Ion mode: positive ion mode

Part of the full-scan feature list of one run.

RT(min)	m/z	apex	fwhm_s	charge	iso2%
15.15	618.586	3.2e1	7	-	-
15.15	568.571	2.6e1	4	-	-
15.15	156.997	2.2e1	4	-	-
15.15	137.960	1.7e1	7	-	-
15.16	284.911	4.5e1	10	-	-
15.16	138.977	3.3e1	7	-	-
15.16	100.962	2.9e1	6	-	-
15.16	632.615	2.6e1	5	-	-
15.16	588.549	2.5e1	8	-	-
15.16	660.640	2.1e1	4	-	-
15.16	532.479	1.9e1	5	-	-
15.16	519.455	1.4e1	5	-	-
15.16	486.498	7.1e0	4	-	-
15.17	536.511	3.3e1	12	-	-
15.17	100.959	2.2e1	7	-	-
15.17	631.601	1.7e1	7	-	-
15.17	102.090	1.6e1	7	-	-
15.17	102.126	1.3e1	5	-	-
15.17	178.990	1.3e1	7	-	-
15.17	285.910	8.1e0	5	-	-
15.18	538.524	3.4e1	3	-	-
15.18	564.546	3.0e1	3	-	-
15.18	111.277	1.3e1	9	-	-
15.18	246.885	1.2e1	8	-	-
15.18	131.533	9.1e0	6	-	-
15.19	245.885	4.9e1	8	-	-
15.19	146.980	3.3e1	9	-	-
15.19	256.910	3.0e1	6	-	-
15.19	551.526	2.4e1	6	-	-
15.19	639.144	1.5e1	5	-	-
15.20	608.603	3.2e1	5	-	-
15.20	580.571	3.0e1	14	-	-
15.20	596.608	2.7e1	6	-	-
15.20	607.593	2.2e1	5	-	-
15.20	336.316	1.6e1	8	-	-
15.20	101.010	4.3e1	26	-	-
15.20	560.512	2.7e1	6	-	-
15.20	518.449	2.3e1	4	-	-
15.20	549.501	2.0e1	4	-	-
15.20	649.624	1.5e1	5	-	-
15.21	548.519	3.4e1	5	-	-
15.21	588.534	2.7e1	6	-	-
15.21	610.632	2.3e1	5	-	-
15.21	641.129	1.5e1	6	-	-
15.22	286.906	3.2e1	5	-	-
15.22	137.964	1.3e1	5	-	-
15.22	542.192	1.2e1	3	-	-
15.23	522.495	3.3e1	5	-	-
15.23	520.481	3.1e1	13	-	-
15.23	156.990	2.2e1	11	-	-
15.23	567.562	1.9e1	5	-	-
15.23	591.555	1.7e1	6	-	-
15.23	109.515	8.4e0	3	-	-
15.24	562.532	4.1e1	7	-	-
15.24	592.561	3.0e1	4	-	-
15.24	546.494	2.3e1	15	-	-
15.24	523.497	2.2e1	8	-	-
15.24	630.596	2.0e1	11	-	-
15.25	101.508	4.2e1	29	-	-
15.25	494.470	3.0e1	5	3	-
15.25	468.452	1.8e1	3	-	-
15.25	637.622	1.7e1	5	-	-
15.25	559.490	1.5e1	4	-	-
15.25	690.687	1.4e1	6	-	-
15.25	675.650	7.1e0	5	-	-
15.26	142.990	4.1e1	11	-	-
15.26	117.961	2.8e1	8	-	-
15.26	647.622	2.0e1	3	-	-
15.26	631.589	1.9e1	3	-	-
15.26	652.663	1.8e1	2	-	-
15.26	928.246	1.3e1	6	-	-
15.26	580.201	1.3e1	5	-	-
15.26	660.641	2.3e1	5	-	-
15.26	527.523	1.8e1	3	-	-
15.26	704.701	1.6e1	9	-	-
15.26	443.333	1.5e1	6	-	-
15.26	391.281	8.1e0	4	-	-
15.27	165.991	4.5e1	14	-	-
15.27	449.262	2.0e1	5	-	-
15.27	601.558	1.6e1	3	-	-
15.27	629.580	1.3e1	3	-	-
15.27	102.133	1.1e1	6	-	-
15.27	131.532	1.0e1	4	-	-
15.28	592.576	4.1e1	10	-	-
15.28	606.586	3.5e1	8	-	-
15.28	568.577	3.4e1	6	-	-
15.28	575.530	1.8e1	8	-	-
15.28	207.018	1.2e1	5	-	-
15.29	566.565	4.5e1	6	-	-
15.29	223.990	4.3e1	19	-	-
15.29	609.607	2.2e1	7	-	-
15.29	581.583	2.2e1	6	-	-
15.29	113.966	2.0e1	4	-	-
15.29	553.540	2.0e1	6	-	-
15.29	647.638	2.0e1	3	-	-
15.29	244.887	1.8e1	3	-	-
15.29	313.911	1.7e1	4	-	-
15.29	542.209	1.2e1	4	-	-
15.29	751.501	1.1e1	4	-	-
15.29	484.357	9.1e0	5	-	-
15.30	564.538	4.3e1	4	-	-
15.30	453.788	3.6e1	7	-	-
15.30	114.016	3.3e1	19	-	-
15.30	650.654	3.1e1	4	-	-
15.30	611.638	1.7e1	5	-	-
15.31	610.622	3.4e1	8	-	-
15.31	602.560	2.9e1	8	-	-
15.31	563.532	2.4e1	6	-	-
15.31	625.618	1.7e1	4	-	-
15.31	577.563	1.5e1	4	-	-
15.31	112.087	1.4e1	5	-	-
15.31	486.506	1.1e1	4	-	-
15.31	185.993	1.1e1	7	-	-
15.31	424.362	9.3e0	4	-	-
15.31	495.406	6.5e0	3	-	-
15.31	534.488	3.5e1	8	-	-
15.31	576.535	3.4e1	5	-	-
15.31	117.964	2.6e1	5	-	-
15.31	485.296	2.5e1	7	-	-
15.31	505.243	1.9e1	7	-	-
15.32	245.881	4.8e1	10	-	-
15.32	536.522	3.7e1	5	-	-
15.32	580.574	3.5e1	4	-	-
15.32	560.507	3.3e1	4	-	-
15.32	103.959	2.2e1	9	-	-
15.32	583.588	2.0e1	5	-	-
15.32	454.432	1.1e1	6	-	-
15.33	284.911	4.1e1	18	-	-
15.33	182.193	2.4e1	5	-	-
15.33	638.653	2.3e1	6	-	-
15.33	678.674	2.1e1	4	-	-
15.33	484.477	1.7e1	5	-	-
15.33	700.656	1.7e1	5	-	-
15.33	485.274	1.5e1	4	-	-
15.34	186.981	5.5e1	19	-	-
15.34	538.525	4.1e1	7	-	-
15.34	633.600	2.3e1	5	-	-
15.34	518.470	2.1e1	7	-	-
15.35	604.577	4.1e1	17	-	-
15.35	607.595	2.1e1	3	-	-
15.35	549.514	2.1e1	4	-	-
15.35	117.959	2.0e1	5	-	-
15.35	125.975	1.3e1	4	-	-
15.36	554.558	4.4e1	12	-	-
15.36	594.274	3.9e1	5	-	-
15.36	524.515	3.8e1	16	1	-
15.36	618.580	3.6e1	9	1	-
15.36	481.307	2.4e1	4	-	-
15.36	623.617	2.0e1	8	-	-
15.36	542.571	1.5e1	4	-	-
15.36	639.643	1.3e1	8	-	-
15.36	201.976	1.0e1	7	-	-
15.37	526.526	4.2e1	15	-	-
15.37	522.496	4.1e1	10	-	-
15.37	648.639	3.0e1	5	-	-
15.37	114.018	2.6e1	4	-	-
15.37	617.578	2.5e1	7	-	-
15.37	680.678	2.2e1	5	-	-
15.37	684.614	1.3e1	4	-	-
15.37	538.533	5.3e1	5	-	-
15.37	142.994	3.8e1	6	-	-
15.37	576.553	3.7e1	4	-	-
15.37	664.658	2.8e1	4	-	-
15.37	532.470	2.3e1	4	-	-
15.37	656.610	1.9e1	5	-	-
15.37	313.899	1.6e1	4	-	-
15.37	758.548	1.3e1	6	-	-
15.37	641.128	1.3e1	3	-	-
15.38	578.556	4.5e1	5	-	-
15.38	165.994	4.1e1	4	-	-
15.38	467.277	2.2e1	8	-	-
15.38	635.621	1.9e1	9	-	-
15.38	675.635	1.7e1	4	-	-
15.38	401.286	1.6e1	4	-	-
15.38	102.507	1.4e1	19	-	-
15.39	552.546	5.2e1	5	-	-
15.39	223.988	3.9e1	3	-	-
15.39	650.644	3.1e1	4	-	-
15.39	646.623	2.8e1	6	-	-
15.39	674.653	2.4e1	6	-	-
15.39	593.576	1.9e1	7	-	-
15.39	547.498	1.8e1	5	-	-
15.39	401.293	1.5e1	5	-	-
15.40	144.985	5.5e1	6	-	-
15.40	676.674	2.5e1	5	-	-
15.40	672.644	2.2e1	3	-	-
15.40	584.503	1.6e1	5	-	-
15.40	712.669	1.1e1	3	-	-
15.40	399.296	9.3e0	5	-	-
15.40	247.876	8.1e0	4	-	-
15.41	620.604	3.6e1	7	-	-
15.41	632.602	3.6e1	13	-	-
15.41	560.512	3.3e1	5	-	-
15.41	453.781	3.1e1	6	-	-
15.41	100.958	2.4e1	14	-	-
15.41	114.015	2.4e1	12	-	-
15.42	538.522	5.0e1	6	-	-
15.42	245.881	4.2e1	8	-	-
15.42	622.625	4.2e1	8	-	-
15.42	580.567	3.6e1	3	-	-
